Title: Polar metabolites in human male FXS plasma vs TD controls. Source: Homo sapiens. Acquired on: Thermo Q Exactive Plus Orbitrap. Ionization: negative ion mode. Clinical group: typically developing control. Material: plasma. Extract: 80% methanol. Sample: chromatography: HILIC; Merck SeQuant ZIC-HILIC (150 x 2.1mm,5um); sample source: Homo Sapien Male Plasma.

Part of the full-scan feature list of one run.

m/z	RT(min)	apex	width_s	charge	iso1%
150.066	8.89	3.8e5	7	-	-
82.040	8.89	3.7e5	6	-	-
175.062	8.89	3.6e5	7	-	-
147.067	8.89	3.6e5	9	-	-
162.066	8.89	3.5e5	9	-	-
149.046	8.89	3.3e5	9	-	-
189.077	8.89	2.8e5	7	-	-
177.077	8.89	2.7e5	4	-	-
173.082	8.89	2.5e5	7	-	-
187.062	8.89	2.4e5	7	-	-
202.073	8.89	2.2e5	9	-	-
99.019	8.89	2.1e5	10	-	-
135.030	8.89	2.1e5	10	-	-
135.055	8.89	1.9e5	10	-	-
214.073	8.89	1.8e5	7	-	-
124.006	8.89	1.7e5	13	-	-
158.046	8.89	1.7e5	7	-	-
201.077	8.89	1.7e5	7	-	-
134.071	8.89	1.6e5	6	-	-
183.067	8.89	1.6e5	16	-	-
315.094	8.89	1.6e5	10	-	-
133.040	8.89	1.6e5	6	-	-
199.029	8.89	1.5e5	16	-	-
225.089	8.89	1.5e5	4	-	-
108.056	8.89	1.4e5	7	-	-
212.094	8.89	1.4e5	10	-	-
196.062	8.89	1.4e5	6	-	-
161.082	8.89	1.3e5	6	-	-
174.067	8.89	1.3e5	9	-	-
185.082	8.89	1.2e5	6	-	-
200.093	8.89	1.2e5	7	-	-
211.073	8.89	1.2e5	11	-	-
150.030	8.89	1.2e5	9	-	-
96.055	8.89	1.1e5	6	-	-
203.093	8.89	1.1e5	6	-	-
72.992	8.89	1.0e5	6	-	-
120.995	8.89	1.0e5	9	-	-
215.067	8.89	1.0e5	16	-	-
205.073	8.89	1.0e5	6	-	-
119.060	8.89	9.9e4	6	-	-
